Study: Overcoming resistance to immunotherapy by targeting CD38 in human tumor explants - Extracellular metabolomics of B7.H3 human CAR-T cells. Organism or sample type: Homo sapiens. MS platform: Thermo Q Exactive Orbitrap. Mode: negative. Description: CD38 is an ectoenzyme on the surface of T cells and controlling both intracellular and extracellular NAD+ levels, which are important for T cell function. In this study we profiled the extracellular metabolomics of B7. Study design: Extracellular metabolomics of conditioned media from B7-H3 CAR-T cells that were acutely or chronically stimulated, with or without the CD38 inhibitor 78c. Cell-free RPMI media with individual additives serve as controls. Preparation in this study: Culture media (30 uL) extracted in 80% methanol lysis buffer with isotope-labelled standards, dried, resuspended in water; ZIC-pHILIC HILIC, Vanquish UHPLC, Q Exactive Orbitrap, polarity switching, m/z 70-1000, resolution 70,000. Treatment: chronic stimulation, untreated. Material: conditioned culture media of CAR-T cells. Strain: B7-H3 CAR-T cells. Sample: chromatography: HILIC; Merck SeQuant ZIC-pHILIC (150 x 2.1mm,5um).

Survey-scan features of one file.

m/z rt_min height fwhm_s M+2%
732.092 17.75 6.3e6 19 -
666.280 17.75 6.0e6 24 -
336.900 17.75 4.7e6 30 -
873.380 17.75 4.4e6 21 -
400.867 17.77 3.0e8 27 2
162.960 17.77 2.9e8 36 -
228.931 17.77 2.9e8 32 2
334.895 17.77 2.4e8 31 -
294.903 17.77 1.5e8 31 -
268.923 17.77 1.2e8 31 -
347.885 17.77 1.1e8 27 -
367.881 17.77 1.1e8 25 -
612.797 17.77 8.3e7 25 3
188.939 17.77 7.7e7 34 -
122.967 17.77 7.4e7 37 1
166.957 17.77 3.2e7 38 2
140.978 17.77 2.7e7 37 -
738.758 17.77 2.5e7 22 -
579.810 17.77 1.6e7 23 -
314.899 17.77 1.1e7 25 -
202.952 17.77 1.1e7 34 -
802.739 17.77 7.2e6 19 -
272.921 17.77 7.2e6 33 -
654.788 17.77 6.7e6 23 -
633.295 17.77 5.4e6 21 -
560.316 17.77 5.1e6 21 -
145.983 17.77 4.8e6 34 -
440.859 17.78 1.1e8 29 3
506.831 17.78 6.6e7 29 4
824.726 17.78 5.6e7 23 4
546.823 17.78 4.7e7 26 -
718.762 17.78 4.7e7 23 -
206.949 17.78 2.3e7 34 -
791.741 17.78 1.8e7 22 -
719.263 17.78 5.8e6 21 -
758.755 17.78 5.4e6 24 -
772.247 17.78 5.3e6 19 -
825.228 17.78 3.8e6 21 -
845.226 17.78 3.4e6 19 -
767.416 17.80 5.7e6 21 -
368.383 17.82 1.0e7 27 -
970.684 17.82 3.3e6 24 -
335.899 17.84 8.5e6 29 -
269.927 17.84 3.0e6 30 -
164.964 17.88 3.3e6 36 -
100.985 17.98 5.7e7 5 -
673.767 17.98 4.9e6 8 -
726.749 17.98 3.4e6 9 -
779.732 17.98 3.2e6 7 -
693.763 17.99 3.7e6 8 -
567.801 17.99 3.5e6 7 -
587.796 17.99 3.0e6 6 -
946.666 17.99 2.9e6 8 16
408.854 18.01 1.4e7 9 -
94.980 18.01 1.1e7 44 -
375.868 18.01 1.1e7 9 -
840.702 18.01 5.2e6 8 9
620.784 18.01 5.0e6 8 -
734.735 18.01 4.8e6 7 -
640.780 18.01 3.7e6 8 -
355.872 18.03 1.3e7 9 -
522.805 18.03 1.1e7 10 9
628.771 18.03 9.0e6 9 9
562.798 18.03 6.9e6 9 10
416.841 18.05 3.9e7 10 5
456.833 18.05 1.8e7 10 7
310.877 18.07 4.1e7 13 7
350.869 18.07 3.6e7 11 6
363.859 18.07 5.0e6 9 -
644.745 18.07 4.0e6 8 12
383.855 18.07 3.4e6 8 -
244.905 18.09 5.4e7 14 7
472.807 18.09 8.1e6 10 16
144.975 18.09 7.2e6 12 -
538.778 18.09 6.8e6 10 20
284.897 18.09 4.8e6 13 -
424.828 18.09 3.9e6 8 -
578.772 18.09 3.7e6 9 17
178.934 18.11 3.3e7 15 7
432.815 18.11 1.6e7 12 13
204.913 18.13 4.6e7 15 7
366.843 18.13 1.7e7 13 14
326.851 18.15 2.2e7 14 14
138.941 18.15 1.4e7 19 -
182.931 18.15 1.2e7 19 7
554.754 18.15 3.3e6 12 25
200.941 18.17 4.8e6 20 -
488.781 18.17 4.0e6 12 -
156.952 18.17 3.0e6 19 -
260.879 18.19 2.4e7 15 14
448.789 18.19 7.9e6 13 20
382.817 18.19 7.9e6 14 22
194.907 18.19 3.4e6 17 -
220.887 18.21 2.9e7 17 15
342.825 18.21 8.9e6 15 22
464.763 18.21 3.6e6 13 -
116.959 18.24 2.4e7 24 -
139.975 18.24 9.8e6 23 -
95.985 18.24 6.3e6 23 -
160.949 18.26 8.4e6 26 -
276.853 18.26 8.0e6 15 20
236.861 18.26 7.9e6 16 21
198.905 18.26 3.8e6 19 -
100.985 18.32 2.1e7 20 -
94.980 18.32 1.2e7 12 -
162.960 18.48 1.3e7 5 -
94.980 18.48 1.2e7 7 -
228.931 18.48 6.7e6 5 -
310.877 18.48 5.0e6 5 7
350.870 18.48 3.4e6 5 -
416.841 18.48 2.9e6 5 -
94.980 18.72 1.2e7 17 -
94.980 19.20 1.3e7 8 -
100.985 19.28 7.1e6 5 -
228.931 19.28 3.0e6 46 -
94.980 19.30 1.6e7 24 -
